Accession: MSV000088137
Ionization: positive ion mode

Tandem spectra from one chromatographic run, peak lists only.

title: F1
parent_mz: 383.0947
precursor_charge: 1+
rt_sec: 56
m/z, Int.
84.0810, 7
103.9712, 6
120.0813, 8
164.9208, 6
185.0424, 19
221.0421, 16
236.9039, 6
383.0951, 100
END

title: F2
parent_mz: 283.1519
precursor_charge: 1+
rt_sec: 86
m/z, Int.
68.0559, 5
70.0654, 6
81.0951, 7
86.0965, 7
89.0597, 19
133.0863, 9
164.9207, 20
164.9301, 11
266.7944, 8
283.1517, 100
END

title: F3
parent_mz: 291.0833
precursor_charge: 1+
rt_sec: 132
m/z, Int.
70.0654, 16
72.0810, 8
84.0809, 9
86.0966, 5
101.0600, 6
109.0649, 5
116.0708, 6
129.0547, 5
148.0362, 5
207.2076, 6
210.0138, 5
273.0770, 5
291.0831, 100
END

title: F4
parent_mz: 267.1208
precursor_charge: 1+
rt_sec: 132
m/z, Int.
70.0656, 9
84.0810, 7
86.0965, 6
91.8878, 7
120.0813, 6
139.9129, 5
183.7964, 4
193.8715, 5
240.0135, 4
250.1089, 5
267.1203, 100
END

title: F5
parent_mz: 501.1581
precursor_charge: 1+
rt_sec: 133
m/z, Int.
70.0655, 10
72.0811, 3
86.0965, 9
88.9269, 3
91.8877, 6
91.8902, 3
127.0365, 4
146.1150, 4
159.1369, 4
165.1981, 3
173.1287, 4
237.8211, 3
254.7814, 3
317.0851, 8
501.1582, 100
END

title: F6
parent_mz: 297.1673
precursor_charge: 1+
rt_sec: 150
m/z, Int.
70.0654, 7
71.0495, 2
72.0810, 2
82.9415, 2
84.0807, 4
85.0283, 3
85.0648, 4
86.0964, 5
95.0491, 4
95.0856, 4
99.0440, 5
109.0649, 3
120.0811, 3
125.0596, 2
151.0869, 2
154.0864, 3
160.8338, 2
166.0501, 3
279.1200, 3
281.1367, 3
297.1671, 100
END

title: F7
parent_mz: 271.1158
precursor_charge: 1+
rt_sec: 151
m/z, Int.
69.0702, 9
70.0655, 12
71.0494, 9
84.0810, 8
86.0964, 13
91.0542, 9
93.0697, 8
97.0650, 13
97.9878, 8
99.0439, 11
107.0856, 13
111.0442, 15
111.0805, 8
131.0858, 8
137.0601, 22
138.0606, 8
153.0910, 12
169.0865, 9
174.9003, 9
179.0706, 10
192.9111, 9
197.0795, 14
209.0810, 17
209.1176, 13
220.9054, 14
237.0758, 10
248.9010, 22
271.1161, 100
END

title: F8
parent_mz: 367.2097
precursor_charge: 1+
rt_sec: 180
m/z, Int.
69.0702, 3
70.0655, 6
85.0651, 4
86.0965, 7
91.8878, 5
95.0493, 5
95.0856, 10
99.0442, 9
107.0857, 5
109.0650, 3
113.0964, 4
123.0806, 4
129.0186, 8
131.1070, 3
147.0291, 5
157.0136, 3
163.0392, 4
166.0867, 3
173.0778, 3
193.8730, 3
208.1544, 3
211.0948, 3
223.0956, 4
250.0479, 3
251.1267, 4
349.1999, 5
367.2092, 100
END

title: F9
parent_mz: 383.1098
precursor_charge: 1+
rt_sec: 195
m/z, Int.
70.0654, 9
78.9340, 9
99.0443, 14
103.9035, 8
116.0706, 10
123.0420, 12
198.9249, 8
267.1203, 12
287.8795, 8
383.1100, 100
END

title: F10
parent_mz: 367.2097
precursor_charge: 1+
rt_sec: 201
m/z, Int.
84.0811, 5
90.9766, 5
91.8878, 10
99.0444, 5
107.0856, 4
129.0131, 4
137.0969, 5
162.9989, 4
183.1021, 5
283.2484, 4
367.2090, 100
END

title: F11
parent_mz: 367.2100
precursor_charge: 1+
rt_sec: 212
m/z, Int.
54.9930, 6
57.0704, 6
77.0323, 6
93.0700, 7
93.9882, 6
95.0856, 8
99.0441, 17
100.0473, 5
101.0599, 8
109.0650, 6
109.1014, 7
123.0419, 10
123.0807, 10
125.0602, 6
147.1173, 6
149.0960, 6
179.8826, 6
183.0443, 5
225.1101, 8
239.8461, 6
251.9205, 6
349.1988, 12
367.2093, 100
END

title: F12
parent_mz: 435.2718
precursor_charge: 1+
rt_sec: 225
m/z, Int.
58.8939, 5
83.0861, 4
83.8789, 5
90.9769, 7
91.8896, 8
97.0650, 6
99.0443, 7
107.0855, 6
119.1442, 6
125.1458, 5
149.0239, 7
158.1276, 6
171.1027, 7
187.0069, 6
213.1127, 8
218.0256, 5
229.1550, 6
277.8799, 5
280.6908, 5
309.7526, 6
315.3130, 6
406.4110, 6
435.2712, 100
END
